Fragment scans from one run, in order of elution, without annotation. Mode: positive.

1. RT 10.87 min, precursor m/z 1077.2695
m/z	Rel. Int.
1077.2565	1000
1075.7418	277
1074.7885	133
1074.2675	109
1075.2996	108
1053.2253	88
1073.7399	65
87.0447	63
853.5818	51
737.5286	45
1073.3153	38
989.6960	35
1073.8154	35
117.0903	33

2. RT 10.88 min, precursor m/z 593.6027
m/z	Rel. Int.
310.3131	1000
593.6068	842
309.3319	194
311.3150	179
327.3394	122
328.3356	56
590.3792	54
590.4113	52
312.3194	51
591.3989	48
79.9452	46
590.7766	44
443.3221	42
590.3491	41

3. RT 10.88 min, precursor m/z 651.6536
m/z	Rel. Int.
337.1067	1000
338.1108	212
648.4468	100
649.4277	46
339.1070	35
583.3990	19
649.5391	19
314.7646	17
648.7842	17
164.9269	17
629.4178	14
649.1239	14
157.1082	13
648.0991	12

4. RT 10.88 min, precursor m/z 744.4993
m/z	Rel. Int.
744.5062	1000
725.8356	640
725.5034	636
726.1789	477
742.8431	347
742.5054	250
337.1034	234
742.0016	221
203.1294	208
741.4937	188
724.8181	182
726.8789	169
740.8482	140
410.0479	133

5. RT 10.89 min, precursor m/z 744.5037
m/z	Rel. Int.
744.5034	1000
725.5084	492
725.8414	338
742.5068	282
742.8516	258
726.1795	250
87.0454	239
741.1906	160
115.0773	148
258.1660	135
337.1097	134
175.1366	126
741.5101	122
724.8115	117

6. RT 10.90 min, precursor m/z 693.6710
m/z	Rel. Int.
691.4639	1000
101.0714	548
690.4744	286
87.0457	174
690.9827	145
311.2952	124
594.6035	112
310.3167	79
545.3891	77
233.1782	73
226.9514	66
680.1082	66
691.6348	66
593.6052	64

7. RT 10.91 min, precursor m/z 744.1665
m/z	Rel. Int.
744.1687	1000
742.5152	451
725.8397	409
725.4904	312
726.1698	173
87.0432	168
741.5282	141
337.1123	122
145.0841	113
200.1237	93
445.1573	89
619.3997	89
726.4842	84
298.9799	80

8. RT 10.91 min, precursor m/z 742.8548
m/z	Rel. Int.
742.8540	1000
725.4842	464
337.1094	404
87.0465	377
740.1748	338
164.9237	318
200.1224	305
615.5632	271
739.2737	271
256.1815	245
422.8235	245
423.7472	245
601.3905	245
186.1217	232

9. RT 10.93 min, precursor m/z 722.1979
m/z	Rel. Int.
467.3057	1000
115.0756	767
244.1673	749
380.2433	742
563.3760	684
621.4161	680
505.3376	658
438.2832	607
447.2966	593
99.0786	578
305.8738	575
525.8506	575
117.0892	563
157.1209	553

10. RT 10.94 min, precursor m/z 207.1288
m/z	Rel. Int.
165.1145	1000
148.0882	491
166.0979	238
124.0870	211
150.0682	115
137.9671	99
133.9605	84
103.0130	76
83.0582	65
125.0720	57

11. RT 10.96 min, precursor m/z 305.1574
m/z	Rel. Int.
305.1569	1000
91.0527	87
167.0878	49
138.9605	43
236.9975	40
303.1412	40
238.9307	37
90.9740	34
107.9660	34
113.0610	33
212.2165	29
171.0734	28
136.1128	26
181.0798	24

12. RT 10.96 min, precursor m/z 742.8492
m/z	Rel. Int.
742.8414	1000
725.8348	584
87.0432	546
725.4949	546
739.5271	341
741.2145	330
741.1712	292
429.2660	287
300.8994	276
175.1331	270
501.5243	270
258.1679	259
736.0761	254
740.8515	243

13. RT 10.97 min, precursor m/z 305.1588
m/z	Rel. Int.
305.1573	1000
212.2417	94
91.0544	61
303.1443	48
90.9774	44
132.9865	26
186.1158	25
218.9152	25
291.0160	25
89.0122	23
303.1793	21
237.1103	17
169.0007	17
159.0009	16

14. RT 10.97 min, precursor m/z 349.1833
m/z	Rel. Int.
349.1867	1000
333.2993	111
347.2200	89
260.0138	60
169.0877	53
156.9933	47
221.0042	43
179.0609	39
240.9719	39
347.1623	39
219.0121	37
270.0833	37
347.1140	33

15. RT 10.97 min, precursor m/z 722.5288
m/z	Rel. Int.
117.0918	1000
685.4349	796
186.1237	761
679.4556	522
447.2904	500
175.1332	484
496.3365	484
525.3520	351
344.9055	348
505.3403	348
247.8305	340
233.1736	334
87.0447	321
363.9104	321

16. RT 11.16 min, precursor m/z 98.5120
m/z	Rel. Int.
87.0042	1000
96.0096	959
97.0091	202
90.9449	91
88.0045	81
77.9984	62
95.0090	45
80.9754	31
86.0026	28
74.9504	20

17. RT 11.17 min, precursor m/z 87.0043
m/z	Rel. Int.
87.0035	1000
85.0058	46

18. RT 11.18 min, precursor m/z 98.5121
m/z	Rel. Int.
87.0040	1000
96.0094	691
97.0088	235
77.9997	111
90.9466	77
86.0090	74
88.0058	66
80.9786	53
82.9993	52
95.0100	44
95.9832	42
86.9826	39
96.9841	39

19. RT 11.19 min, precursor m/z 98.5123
m/z	Rel. Int.
87.0042	1000
96.0097	639
97.0096	254
88.0048	135
86.0050	104
95.0114	61
82.9976	56
91.9922	54
77.9992	51
80.9742	43

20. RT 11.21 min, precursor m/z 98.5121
m/z	Rel. Int.
96.0096	1000
87.0041	956
88.0052	181
97.0082	169
90.9472	145
93.9469	39
77.9992	37
88.0250	37
88.9500	37
89.9771	37
81.9323	36
84.9515	34
83.0840	33
96.0918	25

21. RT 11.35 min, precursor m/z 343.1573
m/z	Rel. Int.
163.0757	1000
105.0319	277
164.0764	114
106.0377	51
136.9141	46
256.8801	42
266.8957	40
290.3454	40
85.0596	38
284.2146	38
244.9462	36
324.8827	36
141.9573	34
232.9293	34

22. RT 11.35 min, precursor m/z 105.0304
m/z	Rel. Int.
105.0319	1000
95.0497	197
90.0216	81
101.0176	81

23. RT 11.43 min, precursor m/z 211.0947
m/z	Rel. Int.
149.0584	1000
188.9223	184
105.0337	150
193.9240	116
205.1376	70
150.0599	61
83.0844	59
118.9210	59
204.9663	59
122.1058	57
169.1032	52
198.9454	48
201.9153	48
190.9485	43

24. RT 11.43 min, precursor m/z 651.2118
m/z	Rel. Int.
337.1023	1000
338.1046	249
339.1047	123
540.9863	70
279.3110	67
535.2784	61
494.1678	59
574.7098	51
634.5757	51
329.0266	49
411.7263	49
469.2043	49
590.2855	47
608.3306	47

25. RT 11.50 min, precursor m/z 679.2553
m/z	Rel. Int.
365.1389	1000
337.1081	675
366.1397	169
485.9373	153
338.1163	134
586.9665	115
598.6783	102
656.6376	96
570.1752	89
370.7422	86
599.5683	70
413.6741	67
552.8831	67
597.6460	67

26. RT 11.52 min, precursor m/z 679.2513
m/z	Rel. Int.
365.1356	1000
337.0990	389
366.1349	144
514.3412	122
365.3896	83
580.9733	78
675.2859	78
150.0692	75
471.7448	75
365.2283	72
543.6998	72
438.7703	67
521.9385	67
445.8261	64

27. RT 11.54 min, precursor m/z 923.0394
m/z	Rel. Int.
789.9894	1000
677.9764	806
565.9642	358
247.9347	277
321.9293	268
229.9210	236
657.9700	189
433.9460	179
250.9111	158
678.9806	156
790.9907	150
339.9366	129
299.9252	126
319.9334	104

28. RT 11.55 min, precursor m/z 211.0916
m/z	Rel. Int.
149.0591	1000
105.0328	226
149.0270	134
170.9107	134
165.1216	92
119.0154	89
188.9448	89
84.9581	86
187.9119	84
169.9048	78
106.0373	75
188.9219	75
197.0120	75
204.9532	72

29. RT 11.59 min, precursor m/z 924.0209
m/z	Rel. Int.
922.0091	1000
789.9856	105
677.9745	72
565.9623	46
247.9305	44
321.9298	39
924.0177	33
921.8445	21
250.9097	19
678.9843	17
453.9489	16
245.9376	16
256.9658	15
319.9390	14

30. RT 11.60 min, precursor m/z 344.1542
m/z	Rel. Int.
163.0753	1000
105.0321	141
164.0784	116
149.0584	54
244.9452	33
163.0426	32
292.0883	28
325.8912	27
287.8564	24
299.1195	21
300.8907	20
318.9009	20
299.8594	18
106.0335	18

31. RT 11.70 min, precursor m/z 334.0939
m/z	Rel. Int.
149.0593	1000
150.0624	187
268.8894	49
330.8439	36
105.0341	31
98.9843	25
250.8965	15
262.9226	15
334.0927	14
151.0673	14
163.0723	14
294.8901	13
139.0720	13
280.8734	13

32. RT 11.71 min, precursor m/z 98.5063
m/z	Rel. Int.
96.0107	1000
87.0046	644
86.0052	337
95.0119	288
95.1245	183

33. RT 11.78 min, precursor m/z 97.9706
m/z	Rel. Int.
87.0034	1000
96.0074	556

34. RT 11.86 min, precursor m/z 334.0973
m/z	Rel. Int.
149.0590	1000
150.0638	202
105.0333	86
268.8902	51
271.8371	25
330.8474	25
197.0109	20
259.9352	20
208.9465	17
141.9525	16
174.9034	16
293.8733	16
317.1363	16
151.0783	15

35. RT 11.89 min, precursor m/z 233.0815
m/z	Rel. Int.
197.0159	1000
215.0212	666
211.9423	651
222.9202	357
105.0373	341
160.9981	262
204.9805	254
228.9256	246
191.0200	238
170.8742	214
209.9438	190
115.9499	182
149.0630	182
214.9963	175

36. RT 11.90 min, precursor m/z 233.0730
m/z	Rel. Int.
233.0746	1000
215.0225	111
209.0616	95
209.9441	91
179.0052	81
171.9626	77
197.0100	77
190.9125	72
163.0616	66
227.9401	57
169.9475	54
200.0614	54
192.9744	48
217.0578	48

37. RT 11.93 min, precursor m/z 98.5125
m/z	Rel. Int.
96.0087	1000
87.0049	623
86.0059	221
95.0112	182
87.1111	123
95.0905	123
87.0829	104

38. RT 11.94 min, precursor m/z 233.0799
m/z	Rel. Int.
233.0773	1000
105.0335	275
210.9346	95
211.9406	95
197.0176	90
193.9323	87
209.0263	87
192.9897	82
194.9029	68
95.0481	60
176.9690	57
209.0593	57
188.9284	55
181.0226	52

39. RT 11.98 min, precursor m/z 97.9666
m/z	Rel. Int.
87.0028	1000
81.0357	524
96.0086	492
97.9673	328

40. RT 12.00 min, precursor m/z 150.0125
m/z	Rel. Int.
105.0333	1000
132.0040	86
107.0391	84
126.9755	79
99.0434	71
111.9559	68
133.0560	60
106.0353	52
100.9309	50

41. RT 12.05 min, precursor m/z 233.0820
m/z	Rel. Int.
105.0332	1000
211.9432	794
209.0663	647
215.0194	559
108.9616	529
175.0190	500
215.0002	485
160.9964	470
223.0518	382
173.0812	367
106.0367	353
193.9261	323
231.1274	323
207.9371	309

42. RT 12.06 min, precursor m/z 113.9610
m/z	Rel. Int.
90.9472	1000
113.9612	659
100.9437	202
108.9599	117
102.0115	71

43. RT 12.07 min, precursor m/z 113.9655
m/z	Rel. Int.
113.9640	1000
90.9490	600
108.9549	125
100.9429	107
90.9326	80
101.9401	71

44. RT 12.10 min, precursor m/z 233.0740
m/z	Rel. Int.
178.9964	1000
105.0344	983
211.9388	763
197.0092	729
164.9655	644
208.9543	560
194.9351	509
218.0715	492
209.0623	475
168.9215	441
215.0241	424
188.0189	407
209.9345	407
218.9389	407

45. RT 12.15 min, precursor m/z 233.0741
m/z	Rel. Int.
105.0333	1000
197.0144	902
218.0691	674
160.9875	456
215.0176	446
198.0164	402
204.0122	348
168.9230	326
210.9345	326
136.9338	304
209.0678	304
198.8498	272
186.9572	261
131.9760	250

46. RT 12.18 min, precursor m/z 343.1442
m/z	Rel. Int.
163.0739	1000
105.0331	378
164.0787	114
283.0252	51
309.8850	51
149.0595	40
106.0378	39
244.9618	38
210.9857	34
300.8811	34
172.9984	33
299.0060	33
163.0453	32
271.1077	32

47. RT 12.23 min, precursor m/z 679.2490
m/z	Rel. Int.
365.1325	1000
337.1061	607
366.1397	151
468.7678	93
405.9431	78
338.1176	71
365.0772	71
337.0677	70
339.0989	65
164.0879	58
363.9069	45
547.4644	45
321.9550	44
374.0575	44

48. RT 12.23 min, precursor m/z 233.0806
m/z	Rel. Int.
233.0767	1000
105.0335	152
210.9386	138
209.0642	129
164.9913	117
197.0141	108
189.9496	94
178.9940	92
94.1028	87
211.9442	80
193.9035	69
106.0450	60
163.9844	57
183.1138	53

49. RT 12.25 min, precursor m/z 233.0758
m/z	Rel. Int.
233.0759	1000
105.0329	194
209.0679	165
197.0108	108
178.9322	80
217.1110	70
190.9611	65
215.0160	65
214.9361	59
217.9524	57
176.0544	51
82.9804	49
179.0022	44
193.9308	44

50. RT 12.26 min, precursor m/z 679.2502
m/z	Rel. Int.
365.1351	1000
337.1050	560
366.1357	289
338.1022	167
460.8440	49
356.2681	46
334.0879	44
536.9156	42
570.7527	41
580.7069	41
583.8605	39
637.5540	39
105.0348	38
177.0316	38

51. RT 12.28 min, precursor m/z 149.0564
m/z	Rel. Int.
149.0588	1000
105.0325	153
76.9402	21
126.9725	19
139.9787	10
132.0022	9
144.8215	9
77.0386	9

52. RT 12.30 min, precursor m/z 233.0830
m/z	Rel. Int.
233.0791	1000
105.0313	184
218.0714	105
209.0647	96
105.0485	91
211.9413	91
196.0821	76
217.9568	71
113.9598	61
160.9969	61
219.9312	61
146.9714	59
210.9332	59
197.0095	56

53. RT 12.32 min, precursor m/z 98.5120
m/z	Rel. Int.
87.0031	1000
88.0079	347
96.0098	286
97.0024	286
95.0103	225

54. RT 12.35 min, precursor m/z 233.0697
m/z	Rel. Int.
105.0341	1000
210.9337	862
211.9399	621
190.9446	391
199.0148	379
218.0639	379
145.9645	310
179.9274	299
200.0561	287
149.0140	276
198.9330	253
212.9847	253
179.0027	241
193.9331	218

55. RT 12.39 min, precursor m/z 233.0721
m/z	Rel. Int.
105.0332	1000
218.0721	691
209.0280	476
140.0432	393
209.1076	393
212.0087	393
211.9402	357
197.0045	345
200.8982	345
160.9936	333
106.0400	310
201.9167	310
210.9283	310
215.0271	310

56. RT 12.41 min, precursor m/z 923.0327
m/z	Rel. Int.
789.9931	1000
677.9709	819
247.9326	410
565.9589	302
453.9498	232
319.9317	212
341.9420	193
321.9283	192
433.9443	168
789.9121	149
790.9948	142
454.9372	132
250.9108	131
678.9703	124

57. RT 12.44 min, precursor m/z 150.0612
m/z	Rel. Int.
105.0326	1000
142.0330	142
91.0530	91
131.9311	55

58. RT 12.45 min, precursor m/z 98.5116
m/z	Rel. Int.
87.0038	1000
96.0073	370
97.0093	340
90.9488	143
82.0662	70
96.9927	67

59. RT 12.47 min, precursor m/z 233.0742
m/z	Rel. Int.
233.0780	1000
105.0339	173
215.0307	102
182.9168	87
179.0081	67
200.9672	67
209.9367	65
149.0580	61
218.0703	59
197.0090	55
188.9273	47
111.0430	45
206.9312	43
163.0738	35

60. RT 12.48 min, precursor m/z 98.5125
m/z	Rel. Int.
87.0047	1000
96.0085	385
79.9405	167
87.0524	132
86.0070	121
90.9477	101

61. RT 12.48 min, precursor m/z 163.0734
m/z	Rel. Int.
163.0747	1000
105.0344	465
91.0538	168
114.1105	152
100.0127	100
151.0654	84
117.9612	74
140.0394	68
158.9897	58
119.9726	55
145.0061	52

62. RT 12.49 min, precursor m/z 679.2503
m/z	Rel. Int.
365.1368	1000
337.1053	369
366.1434	207
338.1060	59
338.0841	48
157.1169	44
225.1191	37
227.1891	33
494.1310	32
361.8737	31
493.9223	31
549.7481	31
575.4109	31
615.8210	29

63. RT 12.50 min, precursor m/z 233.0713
m/z	Rel. Int.
211.9400	1000
105.0327	946
209.0614	730
197.0151	541
218.0686	460
209.9337	446
168.0531	406
191.0420	406
181.0446	365
77.0370	338
216.9846	324
210.9933	311
230.9928	311
148.9790	297

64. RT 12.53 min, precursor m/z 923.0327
m/z	Rel. Int.
677.9770	1000
789.9902	679
565.9642	396
247.9328	218
321.9276	163
678.9708	160
453.9463	136
790.9972	111
175.9885	96
245.9396	81
317.9472	74
341.9462	74
250.9095	73
319.9326	72

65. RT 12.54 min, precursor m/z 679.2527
m/z	Rel. Int.
365.1345	1000
337.1061	511
366.1402	189
366.1146	89
338.1068	67
165.0822	48
338.0924	48
430.8102	44
115.0434	42
433.8873	42
390.7086	41
328.2317	40
471.5477	38
664.4465	37

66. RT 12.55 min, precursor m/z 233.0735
m/z	Rel. Int.
233.0773	1000
215.0230	145
197.0128	115
149.0582	75
105.0345	72
77.0381	47
212.9443	45
160.9091	44
163.0229	44
219.8718	42
186.9345	38
190.9297	38
213.9223	37
119.9583	35

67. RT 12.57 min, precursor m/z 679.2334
m/z	Rel. Int.
365.1360	1000
337.1036	555
366.1368	275
367.1530	60
610.2594	52
253.9655	49
561.7512	45
338.1128	40
314.3655	38
568.8688	37
300.9860	36
655.8501	36
338.0564	34
363.9182	34

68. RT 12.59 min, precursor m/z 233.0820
m/z	Rel. Int.
215.0224	1000
209.0712	848
211.9388	608
105.0324	595
143.1071	355
196.9788	342
208.9352	278
219.9229	278
170.9137	253
84.9602	240
207.0530	240
214.9974	240
116.9968	215

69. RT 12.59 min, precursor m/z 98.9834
m/z	Rel. Int.
98.9840	1000
96.0089	266
97.0095	124
74.9552	118

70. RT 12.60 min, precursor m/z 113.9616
m/z	Rel. Int.
90.9478	1000
113.9625	765
91.9508	117
108.9567	117
108.9385	89
100.9473	84
89.9387	73

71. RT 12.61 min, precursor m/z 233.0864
m/z	Rel. Int.
105.0351	1000
209.0678	735
211.9422	557
190.9698	430
193.9275	405
209.1563	405
215.0123	405
174.0895	380
104.0744	367
208.8974	367
149.0585	317
218.9902	304
164.9321	266
197.0125	266

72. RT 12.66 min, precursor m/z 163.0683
m/z	Rel. Int.
105.0315	1000
117.9805	311
139.9818	245
132.0054	185

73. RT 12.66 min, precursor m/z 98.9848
m/z	Rel. Int.
98.9836	1000
96.0103	220
87.0025	191
77.9966	153

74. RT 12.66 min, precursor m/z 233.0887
m/z	Rel. Int.
105.0296	1000
218.0674	762
207.0209	508
168.9489	461
209.0609	461
194.9887	444
209.9420	429
216.1406	413
115.9592	397
210.9374	397
178.9203	381
192.9783	349
226.8752	349
191.0601	333

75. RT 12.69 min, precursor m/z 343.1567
m/z	Rel. Int.
163.0750	1000
164.0754	131
105.0327	115
149.0584	44
283.0202	44
193.0991	37
330.8613	31
326.8940	30
191.0168	28
282.0917	27
106.0314	27
163.0395	26
230.8866	23
285.8901	23

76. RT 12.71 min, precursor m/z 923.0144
m/z	Rel. Int.
923.0167	1000
789.9919	540
677.9736	351
565.9615	170
247.9327	147
545.9609	87
678.9807	81
341.9383	72
320.9193	68
655.9778	66
321.9271	65
453.9520	65
319.9339	60
790.9894	54

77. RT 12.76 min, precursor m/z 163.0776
m/z	Rel. Int.
163.0758	1000
105.0320	537
106.0378	76
98.9850	74
106.0250	64

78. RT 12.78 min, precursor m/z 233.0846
m/z	Rel. Int.
233.0806	1000
105.0346	230
179.0017	139
163.0762	112
215.0223	109
170.9435	83
204.9972	77
229.9490	77
197.0096	71
106.0347	68
193.0592	68
180.0059	62
209.9502	62
167.9165	56

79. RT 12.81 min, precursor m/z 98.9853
m/z	Rel. Int.
98.9834	1000
87.0039	273
96.0085	227
97.0298	81

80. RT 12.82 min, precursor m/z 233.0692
m/z	Rel. Int.
215.0143	1000
209.0612	846
218.0726	472
197.0113	461
105.0313	450
192.9382	407
84.9600	374
199.9881	362
201.9457	362
162.0002	352
187.0055	352
154.9438	341
178.9897	341
77.0388	330

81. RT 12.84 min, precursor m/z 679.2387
m/z	Rel. Int.
365.1346	1000
337.1011	354
366.1393	225
338.1093	149
367.1356	89
471.7743	58
337.1413	48
365.0775	42
197.0782	41
520.2951	40
507.5611	39
654.9944	39
592.0820	37
404.7899	36

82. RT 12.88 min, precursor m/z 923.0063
m/z	Rel. Int.
923.0130	1000
789.9882	600
677.9745	343
565.9631	182
321.9252	142
247.9325	135
433.9462	109
678.9869	92
453.9550	74
790.9858	72
808.0009	65
657.9669	61
228.9076	54
454.9310	53

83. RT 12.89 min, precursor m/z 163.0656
m/z	Rel. Int.
105.0338	1000
117.9806	181
151.1994	146
138.9804	129
116.9453	107
113.9598	97
115.9684	84
155.0381	68
96.9963	52

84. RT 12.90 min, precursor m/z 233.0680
m/z	Rel. Int.
105.0295	1000
209.0652	651
189.0529	494
168.9737	470
197.0111	446
180.9788	398
86.0952	313
190.8770	313
192.9560	313
174.0201	289
166.9206	265
208.9503	265
192.9780	253
218.0771	253

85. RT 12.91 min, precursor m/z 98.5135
m/z	Rel. Int.
96.0104	1000
87.0006	316
74.9533	163

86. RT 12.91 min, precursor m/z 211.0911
m/z	Rel. Int.
149.0595	1000
105.0314	456
150.0643	155
149.0385	147
188.9239	112
209.0661	92
155.1075	82
152.9021	65
194.9343	65
84.9586	62
98.9831	60
211.0875	60
143.9698	57
143.9973	55

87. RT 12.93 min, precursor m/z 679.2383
m/z	Rel. Int.
365.1345	1000
337.1044	543
338.1118	125
366.1379	80
370.8691	44
638.7123	42
127.0503	41
545.8756	35
458.8334	32
554.8444	32
676.9800	32
368.9408	31
219.9118	30
353.0914	30

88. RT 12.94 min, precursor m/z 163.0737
m/z	Rel. Int.
163.0755	1000
105.0338	449
139.9887	63
147.0407	60

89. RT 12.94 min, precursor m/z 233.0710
m/z	Rel. Int.
105.0320	1000
209.0702	493
218.0731	300
209.9885	221
149.0765	200
105.0790	193
209.0380	193
179.0039	164
227.9358	157
217.0222	150
193.9293	143
201.9235	143
227.9662	143
228.9386	143

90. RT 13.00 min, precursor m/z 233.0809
m/z	Rel. Int.
233.0792	1000
105.0338	229
215.0237	89
209.0586	59
218.9769	47
180.9455	44
160.9845	42
168.9662	37
191.0172	37
213.9174	37
207.0501	34
211.0241	32
161.0170	27
197.0123	24

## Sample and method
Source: Homo sapiens
Acquired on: maXis
Material: feces
Project: Danone fermentation study
